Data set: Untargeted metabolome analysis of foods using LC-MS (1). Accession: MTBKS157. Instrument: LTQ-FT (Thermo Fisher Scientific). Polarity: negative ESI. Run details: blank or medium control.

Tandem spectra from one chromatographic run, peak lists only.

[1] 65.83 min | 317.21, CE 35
147.00,42  270.76,35  272.95,38  299.25,999  301.22,30

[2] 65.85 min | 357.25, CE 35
285.26,39  297.36,37  311.19,155  313.20,66  315.29,58  321.40,34  323.46,69  339.35,999  341.34,178

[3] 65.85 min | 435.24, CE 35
173.35,181  219.18,339  243.51,81  283.36,47  286.99,56  295.19,108  304.92,287  307.03,180  313.09,96  335.40,107  341.70,48  347.40,43  353.24,148  357.30,102  358.11,81  367.28,88  375.20,45  388.78,627  391.08,460  391.71,79  397.43,273  399.37,272  400.26,463  407.34,48  417.01,999  418.27,533  419.22,72  426.23,215

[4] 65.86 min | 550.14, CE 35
200.84,41  201.99,140  219.92,999  237.12,124  279.30,49  285.05,137  341.99,54  391.95,59  408.13,165  414.33,63  435.11,63  452.02,44  454.24,712  459.34,41  462.98,101  490.27,52  490.98,43  503.10,136  504.02,252  505.04,166  506.06,109  512.11,90  514.32,570  515.39,47  524.30,113  531.97,299  532.85,201  541.42,540

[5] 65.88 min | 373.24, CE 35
214.81,39  223.26,44  241.04,37  261.31,32  299.52,32  305.23,42  311.10,55  327.17,204  329.16,52  337.43,132  350.95,31  355.34,999  357.15,334

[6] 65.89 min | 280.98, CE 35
193.18,35  219.50,84  234.98,62  237.04,204  239.15,33  244.90,57  252.08,47  263.03,999  265.12,239

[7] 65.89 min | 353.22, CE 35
259.26,63  307.19,54  309.41,84  311.10,42  317.18,45  319.12,48  335.32,999  337.05,87

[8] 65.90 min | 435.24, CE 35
143.05,87  257.48,47  270.05,89  273.42,84  287.27,99  305.05,243  321.30,201  322.10,92  335.15,182  339.33,413  346.95,62  349.17,53  353.56,54  362.41,51  363.27,200  366.83,56  370.49,192  371.16,201  375.18,48  377.09,288  388.80,999  389.84,420  391.15,504  400.16,263  416.99,686  418.00,113  419.15,68  434.97,178

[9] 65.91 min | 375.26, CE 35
274.19,65  319.18,39  329.09,270  331.00,89  337.39,45  339.26,105  341.30,133  343.33,86  347.10,37  357.13,999  358.01,86  359.28,330

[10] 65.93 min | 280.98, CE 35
96.89,40  163.01,39  165.07,52  173.25,77  183.15,136  199.07,72  211.44,60  213.22,35  230.66,60  235.09,148  235.98,30  237.18,540  239.40,351  263.14,999  265.15,503

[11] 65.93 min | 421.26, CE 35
129.10,101  167.06,52  201.18,59  261.59,104  283.12,89  294.22,64  296.99,101  306.37,51  311.97,56  325.40,292  329.15,67  333.25,98  339.35,150  343.40,44  357.36,999  358.65,60  375.37,347  377.20,175  382.93,185  384.02,146  385.03,125  386.18,368  401.03,42  403.10,287  404.06,99  405.93,66

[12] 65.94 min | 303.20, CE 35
285.22,999  287.23,33

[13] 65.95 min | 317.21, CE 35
299.26,999

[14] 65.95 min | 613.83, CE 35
256.09,270  262.80,127  297.53,196  314.12,140  327.58,145  357.30,383  358.16,183  390.46,221  395.14,240  433.71,159  457.23,287  465.51,144  507.92,150  517.57,732  522.33,164  529.96,300  548.63,161  555.91,348  567.54,565  570.89,336  578.95,312  590.91,314  595.10,999  595.92,446  596.54,378  598.67,799  604.60,195  613.96,654

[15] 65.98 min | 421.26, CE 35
173.19,184  255.21,81  309.63,175  325.20,205  339.61,129  343.25,480  357.23,649  363.33,734  374.79,907  375.39,201  377.02,72  385.19,85  386.17,363  389.39,182  397.28,121  403.00,999  403.79,223  404.40,144  405.02,169

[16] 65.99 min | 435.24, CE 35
136.98,113  251.58,49  265.02,49  279.11,47  321.53,53  335.37,69  338.96,53  345.05,86  353.35,79  361.48,60  371.45,48  372.59,36  373.21,87  375.29,134  375.93,100  387.23,204  389.06,335  390.76,202  392.37,92  397.24,113  398.34,36  399.48,231  400.37,122  403.22,44  407.94,48  417.05,999  417.80,107  419.19,103

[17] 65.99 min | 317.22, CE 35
271.05,35  273.07,37  299.26,999

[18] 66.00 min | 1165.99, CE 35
906.03,173  1005.97,999  1147.22,34  1148.23,327  1152.89,74

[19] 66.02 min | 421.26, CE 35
172.87,235  187.04,362  197.37,202  244.78,188  275.37,359  325.51,220  329.14,143  341.38,126  343.59,166  346.48,96  357.26,666  357.92,142  360.97,136  362.35,280  363.52,197  365.26,127  367.28,171  369.33,107  374.69,257  375.39,999  378.13,280  384.13,145  385.71,570  386.33,694  389.31,111  393.13,80  403.10,995  406.16,116

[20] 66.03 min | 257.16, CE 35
74.82,37  92.94,48  144.12,82  167.05,39  173.33,37  177.24,35  195.08,176  197.05,117  211.13,171  213.20,999  221.02,227  229.27,38  237.13,36  239.18,841  241.17,898

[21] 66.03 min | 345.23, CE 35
216.91,49  265.09,57  267.26,35  269.50,31  281.01,625  283.40,127  299.15,140  300.80,172  301.44,31  309.28,115  311.39,46  327.22,999  327.86,40  329.30,60

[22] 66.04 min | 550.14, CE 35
166.93,42  201.98,74  219.99,652  267.29,71  299.81,33  339.29,42  343.19,34  382.29,108  428.19,33  431.43,49  442.21,63  454.21,999  461.89,46  477.04,55  487.72,39  489.45,180  503.39,87  504.27,257  511.84,52  514.11,427  522.20,43  532.21,60  533.22,105  541.51,326

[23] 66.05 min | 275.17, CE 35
258.24,999  260.27,33

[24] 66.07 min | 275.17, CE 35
257.18,999

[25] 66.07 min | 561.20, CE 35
245.29,486  255.25,118  361.20,449  373.16,150  384.74,189  423.60,138  424.55,196  447.83,133  458.64,291  459.24,265  463.33,500  464.02,153  473.61,174  477.06,171  480.26,255  492.86,118  499.34,254  500.56,204  503.05,747  511.56,347  514.37,343  515.34,852  516.41,187  525.27,172  535.18,118  538.54,105  542.88,999  551.74,385

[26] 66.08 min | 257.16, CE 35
93.00,74  126.93,38  195.01,45  196.95,148  209.05,33  211.07,109  213.20,999  221.15,149  239.22,900  241.28,459

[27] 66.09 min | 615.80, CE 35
216.22,133  270.27,402  275.36,151  342.13,157  357.23,158  383.08,246  399.22,118  462.17,175  517.67,276  519.19,92  520.17,54  523.16,399  533.34,101  552.10,308  569.32,731  570.60,572  571.28,408  572.27,776  578.84,493  580.39,98  582.37,155  588.97,138  593.27,781  595.44,199  596.37,161  597.09,579  598.21,999  600.72,642

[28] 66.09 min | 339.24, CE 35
183.03,56  293.06,67  295.27,112  303.28,36  321.33,999  323.41,107  339.29,52

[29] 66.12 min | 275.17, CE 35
257.21,999

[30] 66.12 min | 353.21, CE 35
213.04,31  259.24,39  335.32,999  336.36,32  337.36,128

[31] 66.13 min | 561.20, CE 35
191.09,146  301.14,154  371.17,290  376.96,134  405.10,238  409.26,185  435.26,107  464.30,284  466.92,123  471.41,132  473.40,217  479.93,184  483.51,107  492.12,201  492.94,440  499.47,667  514.50,742  515.44,888  517.77,107  524.35,219  525.31,515  530.94,251  533.64,167  537.44,206  542.34,999  543.34,597  544.03,264  552.00,999

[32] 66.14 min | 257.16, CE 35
92.83,81  101.02,52  127.26,33  195.27,31  197.17,84  211.08,125  213.13,999  215.12,41  221.10,77  229.17,121  239.27,548  241.20,568

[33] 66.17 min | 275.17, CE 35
257.17,999  259.24,32

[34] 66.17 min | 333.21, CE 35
255.23,55  271.37,78  289.02,71  297.27,92  299.13,31  315.20,999

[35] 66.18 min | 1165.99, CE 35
1006.23,999  1026.70,89  1140.01,235  1158.85,48

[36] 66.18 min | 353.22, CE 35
257.06,62  259.26,94  307.01,35  309.24,108  315.96,34  317.28,37  335.27,999  337.31,155

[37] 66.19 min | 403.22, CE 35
173.03,176  199.15,86  205.14,62  219.11,78  230.37,52  253.39,52  261.34,376  275.36,134  285.26,110  289.01,329  301.50,116  310.92,103  317.62,70  325.90,65  335.25,70  339.31,165  343.08,255  346.94,113  357.26,999  358.44,210  359.23,196  365.35,163  366.26,216  367.20,433  371.45,130  380.40,119  384.90,908  385.60,654

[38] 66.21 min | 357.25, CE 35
199.04,42  229.08,32  285.16,46  311.07,147  321.13,37  323.13,33  339.26,999  341.23,137

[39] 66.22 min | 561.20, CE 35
187.24,122  216.61,57  297.15,68  314.22,84  377.11,90  387.07,60  407.40,121  457.44,105  469.15,115  473.31,64  477.07,99  480.54,88  485.25,100  486.75,55  487.50,49  493.08,98  515.20,453  517.80,206  524.78,127  525.47,166  526.13,94  532.58,61  533.77,251  534.61,74  538.03,183  543.09,999  543.88,84  550.89,164

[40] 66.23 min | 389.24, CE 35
143.08,68  218.87,33  233.29,68  247.18,32  261.09,50  275.20,124  287.30,52  289.17,75  293.14,123  294.04,52  311.32,43  317.24,42  319.12,38  321.97,90  325.25,48  327.03,40  331.17,68  337.03,47  343.15,367  345.21,63  347.11,52  353.12,237  357.19,51  371.20,999  372.21,168  373.61,52  374.39,35

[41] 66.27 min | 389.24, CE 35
204.98,98  207.18,56  213.26,50  219.04,44  233.51,30  249.15,58  257.17,78  259.03,43  261.20,47  273.00,32  275.16,44  289.16,46  293.04,141  295.19,45  307.12,31  310.36,34  315.37,45  321.25,58  327.33,97  329.50,74  339.33,44  343.20,343  345.25,199  352.08,70  353.28,347  371.08,999  371.93,98  373.37,66

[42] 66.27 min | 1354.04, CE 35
1326.38,999

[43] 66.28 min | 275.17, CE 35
258.16,999

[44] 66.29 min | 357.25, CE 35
285.33,55  295.33,55  297.14,43  311.14,109  313.13,47  323.45,47  339.25,999  341.24,204

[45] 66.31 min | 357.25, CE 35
243.15,40  271.42,45  285.25,35  311.13,106  313.28,34  315.22,32  321.13,40  323.25,44  339.25,999  341.44,177

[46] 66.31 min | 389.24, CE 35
201.26,49  219.05,53  229.63,38  233.38,34  237.83,33  270.88,32  275.36,65  289.16,45  292.81,113  301.37,34  303.23,82  317.19,41  339.42,37  343.12,268  345.20,30  353.44,88  355.53,30  371.15,999  372.07,108  379.62,70

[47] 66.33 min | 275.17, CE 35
258.22,999

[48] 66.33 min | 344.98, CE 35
281.05,728  283.21,42  285.42,41  298.23,73  299.29,41  301.08,112  309.26,82  315.02,54  326.27,87  327.22,999

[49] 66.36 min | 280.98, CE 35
98.99,67  131.00,44  137.26,55  147.21,42  177.17,47  213.11,72  219.23,45  234.86,92  235.96,68  237.05,268  251.14,40  253.27,32  262.09,52  263.15,999  265.07,552  281.02,78

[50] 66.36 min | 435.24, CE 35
164.78,157  169.02,49  235.27,371  241.05,48  255.31,274  263.02,268  278.96,102  286.96,171  304.56,87  321.29,94  328.99,45  335.32,134  339.04,537  340.14,153  353.25,619  371.38,64  372.40,304  375.35,51  377.02,61  379.94,49  389.25,999  399.39,201  400.42,110  416.51,479  417.27,711  418.47,390  426.21,320

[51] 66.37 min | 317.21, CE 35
299.29,999  301.40,34
